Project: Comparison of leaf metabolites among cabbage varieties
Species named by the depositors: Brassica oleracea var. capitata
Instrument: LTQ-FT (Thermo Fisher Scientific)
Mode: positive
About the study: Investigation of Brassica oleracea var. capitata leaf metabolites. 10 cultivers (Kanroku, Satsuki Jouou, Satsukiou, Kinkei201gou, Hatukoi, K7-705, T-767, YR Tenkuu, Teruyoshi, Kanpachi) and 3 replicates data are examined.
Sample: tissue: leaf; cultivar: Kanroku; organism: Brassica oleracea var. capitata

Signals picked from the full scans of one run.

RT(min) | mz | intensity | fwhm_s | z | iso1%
3.81 | 810.417 | 6.8e5 | 7 | 2 | 80
3.81 | 235.180 | 2.6e5 | 25 | 1 | 18
3.81 | 311.995 | 1.6e5 | 9 | - | -
3.81 | 376.038 | 1.0e5 | 14 | - | -
3.81 | 378.035 | 9.2e4 | 7 | - | -
3.81 | 309.004 | 7.4e4 | 11 | - | -
3.81 | 267.951 | 5.6e4 | 7 | - | -
4.09 | 235.180 | 2.4e5 | 9 | 1 | 12
4.09 | 376.038 | 8.9e4 | 12 | 1 | 18
4.09 | 810.900 | 7.2e4 | 11 | 1 | 16
4.09 | 811.921 | 6.8e4 | 9 | - | -
4.09 | 311.001 | 6.4e4 | 12 | - | -
4.28 | 235.180 | 2.3e5 | 17 | 1 | 12
4.28 | 376.038 | 7.1e4 | 11 | - | -
4.51 | 810.416 | 5.3e5 | 11 | 2 | 90
4.51 | 308.002 | 2.8e5 | 7 | 1 | 13
4.51 | 810.399 | 1.2e5 | 11 | 2 | 86
4.51 | 810.373 | 1.0e5 | 11 | 2 | 84
4.51 | 376.038 | 9.2e4 | 9 | 1 | 16
4.51 | 265.954 | 5.5e4 | 11 | - | -
4.51 | 818.414 | 5.5e4 | 9 | 2 | 70
4.56 | 235.180 | 2.4e5 | 13 | - | -
4.56 | 311.001 | 7.9e4 | 11 | - | -
4.56 | 307.998 | 7.7e4 | 11 | 1 | 14
4.56 | 609.268 | 6.9e4 | 11 | - | -
4.67 | 376.038 | 7.9e4 | 11 | 1 | 15
4.67 | 309.004 | 6.0e4 | 11 | - | -
4.88 | 308.001 | 4.5e5 | 10 | 1 | 12
4.88 | 235.180 | 2.4e5 | 23 | 1 | 19
4.88 | 311.995 | 1.2e5 | 8 | 1 | 20
4.88 | 376.038 | 8.4e4 | 10 | 1 | 18
4.91 | 810.399 | 7.3e4 | 19 | 1 | 42
5.03 | 376.038 | 6.4e4 | 9 | - | -
5.16 | 810.417 | 9.4e5 | 8 | 2 | 86
5.16 | 308.001 | 7.6e5 | 14 | 1 | 14
5.16 | 235.180 | 2.9e5 | 9 | 1 | 20
5.16 | 311.995 | 2.1e5 | 8 | 1 | 7
5.16 | 1102.703 | 2.0e5 | 16 | - | -
5.16 | 376.038 | 1.3e5 | 9 | - | -
5.16 | 378.035 | 1.2e5 | 11 | 1 | 10
5.16 | 810.377 | 1.2e5 | 8 | 2 | 81
5.16 | 611.288 | 1.2e5 | 11 | 1 | 14
5.16 | 540.613 | 9.3e4 | 11 | 3 | 72
5.16 | 818.416 | 9.2e4 | 8 | 2 | 63
5.16 | 267.951 | 6.8e4 | 16 | - | -
5.16 | 265.954 | 6.8e4 | 8 | - | -
5.16 | 609.238 | 6.2e4 | 9 | 1 | 20
5.29 | 235.181 | 1.2e5 | 7 | - | -
5.71 | 609.280 | 1.9e6 | 8 | 1 | 29
5.71 | 810.416 | 8.1e5 | 8 | 2 | 81
5.71 | 308.000 | 7.4e5 | 8 | 1 | 1
5.71 | 1101.698 | 3.4e5 | 8 | 1 | 56
5.71 | 235.180 | 3.1e5 | 26 | 1 | 5
5.71 | 311.995 | 1.9e5 | 6 | 1 | 18
5.71 | 810.372 | 1.7e5 | 8 | 2 | 83
5.71 | 810.399 | 1.6e5 | 8 | 2 | 102
5.71 | 307.998 | 1.3e5 | 8 | 1 | 19
5.71 | 309.004 | 1.2e5 | 8 | 1 | 4
5.71 | 378.035 | 9.8e4 | 14 | 1 | 14
5.71 | 818.413 | 8.4e4 | 8 | 2 | 76
5.71 | 540.612 | 8.1e4 | 8 | - | -
5.71 | 267.951 | 7.8e4 | 8 | - | -
5.71 | 265.954 | 6.2e4 | 8 | - | -
5.85 | 311.995 | 9.6e4 | 11 | - | -
6.01 | 235.180 | 1.1e5 | 10 | - | -
6.14 | 609.282 | 2.7e6 | 8 | 1 | 28
6.14 | 810.419 | 8.7e5 | 8 | 2 | 87
6.14 | 1101.702 | 3.9e5 | 8 | 1 | 65
6.14 | 236.184 | 1.2e5 | 10 | - | -
6.14 | 810.402 | 1.1e5 | 9 | 2 | 81
6.14 | 540.614 | 1.0e5 | 8 | - | -
6.14 | 235.182 | 7.6e4 | 8 | - | -
6.14 | 377.042 | 5.9e4 | 10 | - | -
6.14 | 379.038 | 5.6e4 | 11 | - | -
6.27 | 325.117 | 1.7e5 | 11 | - | -
6.27 | 427.095 | 8.2e4 | 8 | - | -
6.27 | 325.120 | 6.4e4 | 11 | - | -
6.39 | 381.079 | 3.1e5 | 20 | - | -
6.39 | 494.153 | 1.4e5 | 20 | 1 | 24
6.39 | 381.076 | 5.6e4 | 15 | - | -
6.41 | 276.119 | 3.5e5 | 9 | 1 | 11
6.41 | 618.235 | 3.0e5 | 9 | 1 | 18
6.41 | 458.186 | 2.6e5 | 7 | 1 | 25
6.41 | 723.195 | 1.6e5 | 16 | 1 | 26
6.41 | 276.117 | 8.5e4 | 9 | - | -
6.41 | 1065.311 | 5.9e4 | 12 | - | -
6.41 | 276.114 | 5.6e4 | 9 | - | -
6.44 | 490.176 | 3.1e5 | 11 | 1 | 13
6.44 | 522.202 | 1.0e5 | 6 | - | -
6.48 | 360.150 | 7.4e5 | 14 | 1 | 15
6.48 | 702.266 | 4.3e5 | 12 | 1 | 26
6.48 | 1044.382 | 1.7e5 | 9 | 1 | 42
6.48 | 361.152 | 1.3e5 | 9 | - | -
6.48 | 360.146 | 1.0e5 | 16 | - | -
6.48 | 360.141 | 1.0e5 | 14 | 1 | 17
6.48 | 685.239 | 9.9e4 | 9 | 1 | 24
6.48 | 503.208 | 7.6e4 | 8 | - | -
6.48 | 1386.497 | 6.8e4 | 9 | 1 | 60
6.51 | 489.192 | 7.4e4 | 16 | 1 | 23
6.54 | 504.192 | 6.6e5 | 7 | 1 | 26
6.54 | 264.071 | 3.3e5 | 13 | 1 | 13
6.54 | 846.309 | 7.9e4 | 7 | - | -
6.54 | 606.187 | 6.9e4 | 11 | - | -
6.54 | 264.069 | 6.3e4 | 11 | - | -
6.54 | 1188.424 | 6.3e4 | 7 | - | -
6.54 | 264.066 | 5.5e4 | 13 | - | -
6.57 | 677.180 | 1.2e5 | 7 | - | -
6.57 | 335.064 | 1.1e5 | 7 | - | -
6.57 | 623.214 | 1.0e5 | 10 | 1 | 22
6.65 | 522.202 | 8.9e4 | 8 | - | -
6.72 | 380.032 | 8.7e4 | 24 | - | -
6.72 | 263.016 | 8.4e4 | 12 | - | -
6.75 | 242.087 | 9.3e4 | 11 | - | -
6.86 | 348.067 | 5.6e4 | 8 | - | -
6.89 | 159.113 | 6.0e5 | 8 | - | -
6.89 | 308.091 | 4.7e5 | 7 | - | -
6.89 | 159.111 | 1.2e5 | 8 | - | -
6.89 | 308.084 | 8.5e4 | 7 | - | -
6.89 | 308.088 | 8.2e4 | 8 | - | -
6.89 | 1495.802 | 7.3e4 | 10 | - | -
6.97 | 366.285 | 5.8e4 | 16 | - | -
7.16 | 159.113 | 9.4e4 | 17 | - | -
7.31 | 377.041 | 5.5e4 | 285 | - | -
7.34 | 380.032 | 8.7e4 | 374 | - | -
7.54 | 376.029 | 5.7e4 | 110 | - | -
8.05 | 210.061 | 7.0e4 | 35 | - | -
8.35 | 235.180 | 1.5e5 | 7 | 1 | 19
9.09 | 235.180 | 1.4e5 | 61 | - | -
10.04 | 308.091 | 8.5e5 | 7 | - | -
10.04 | 308.088 | 2.3e5 | 7 | - | -
10.04 | 308.085 | 1.7e5 | 7 | - | -
10.19 | 210.060 | 1.6e5 | 11 | 1 | 6
10.25 | 402.087 | 8.0e4 | 11 | 1 | 13
10.25 | 437.972 | 6.4e4 | 12 | - | -
10.27 | 409.019 | 9.2e4 | 16 | 1 | 10
10.31 | 210.061 | 1.7e5 | 11 | 1 | 6
10.65 | 235.180 | 1.4e5 | 52 | - | -
11.02 | 1119.724 | 6.1e4 | 289 | - | -
11.12 | 1118.721 | 8.5e4 | 300 | - | -
11.61 | 173.129 | 8.6e4 | 6 | - | -
11.72 | 173.128 | 1.1e5 | 16 | 1 | 13
12.06 | 173.128 | 5.2e5 | 8 | 1 | 12
12.06 | 173.126 | 1.1e5 | 6 | 1 | 13
12.10 | 173.127 | 1.2e5 | 12 | 1 | 12
12.13 | 173.128 | 6.0e5 | 9 | 1 | 11
12.15 | 263.142 | 6.9e5 | 14 | 1 | 11
12.18 | 263.140 | 1.5e5 | 15 | - | -
12.18 | 263.138 | 1.2e5 | 15 | - | -
12.21 | 810.398 | 6.3e4 | 25 | - | -
12.23 | 313.121 | 3.7e5 | 8 | - | -
12.23 | 223.107 | 1.5e5 | 9 | - | -
12.23 | 313.119 | 1.0e5 | 6 | - | -
12.23 | 313.115 | 6.1e4 | 6 | - | -
12.48 | 235.181 | 1.0e5 | 15 | - | -
12.51 | 173.128 | 4.3e5 | 10 | 1 | 11
12.51 | 173.126 | 9.8e4 | 6 | - | -
12.56 | 173.128 | 4.2e5 | 11 | 1 | 12
12.56 | 173.126 | 9.0e4 | 11 | - | -
12.56 | 384.222 | 7.5e4 | 8 | - | -
12.58 | 173.129 | 5.6e4 | 10 | - | -
12.58 | 609.270 | 5.4e4 | 431 | 1 | 40
12.87 | 235.180 | 1.6e5 | 29 | - | -
12.93 | 342.141 | 5.7e4 | 6 | - | -
13.62 | 235.180 | 1.8e5 | 47 | 1 | 15
13.75 | 325.139 | 2.2e5 | 7 | 1 | 7
14.22 | 489.160 | 5.6e4 | 9 | 1 | 31
14.40 | 377.041 | 6.1e4 | 118 | - | -
14.46 | 428.191 | 6.6e4 | 5 | - | -
14.48 | 412.196 | 3.5e5 | 9 | 1 | 12
14.48 | 506.186 | 1.1e5 | 13 | 1 | 20
14.48 | 412.192 | 6.3e4 | 9 | - | -
14.64 | 311.142 | 1.0e5 | 10 | - | -
14.64 | 377.041 | 5.8e4 | 7 | - | -
14.66 | 207.113 | 1.0e6 | 11 | 1 | 12
14.66 | 207.114 | 1.4e5 | 12 | - | -
14.66 | 166.087 | 1.0e5 | 9 | - | -
14.66 | 1266.771 | 5.4e4 | 11 | 1 | 84
14.69 | 166.086 | 6.6e5 | 11 | 1 | 8
14.69 | 207.111 | 2.2e5 | 11 | 1 | 11
14.69 | 207.110 | 1.8e5 | 11 | 1 | 14
14.69 | 166.084 | 1.3e5 | 11 | - | -
14.69 | 166.085 | 1.2e5 | 14 | - | -
14.81 | 471.103 | 1.4e5 | 11 | 1 | 19
14.84 | 235.180 | 2.2e5 | 78 | - | -
15.08 | 442.207 | 4.3e5 | 8 | 1 | 29
15.08 | 442.201 | 6.5e4 | 8 | - | -
15.08 | 442.194 | 6.4e4 | 8 | 1 | 28
15.12 | 220.118 | 5.8e4 | 10 | - | -
15.24 | 354.078 | 1.5e5 | 10 | - | -
15.48 | 472.217 | 9.9e4 | 9 | 1 | 17
16.50 | 448.193 | 1.2e5 | 9 | 1 | 30
16.50 | 379.038 | 5.7e4 | 110 | - | -
16.60 | 355.099 | 1.7e5 | 14 | 1 | 16
16.60 | 355.094 | 1.3e5 | 11 | 1 | 17
16.62 | 355.102 | 9.3e5 | 13 | 1 | 18
16.62 | 726.224 | 1.0e5 | 9 | 1 | 33
16.62 | 372.128 | 6.5e4 | 14 | 1 | 20
16.62 | 236.184 | 5.8e4 | 25 | - | -
17.05 | 205.097 | 7.4e5 | 5 | 1 | 14
17.05 | 409.186 | 8.1e4 | 7 | 1 | 28
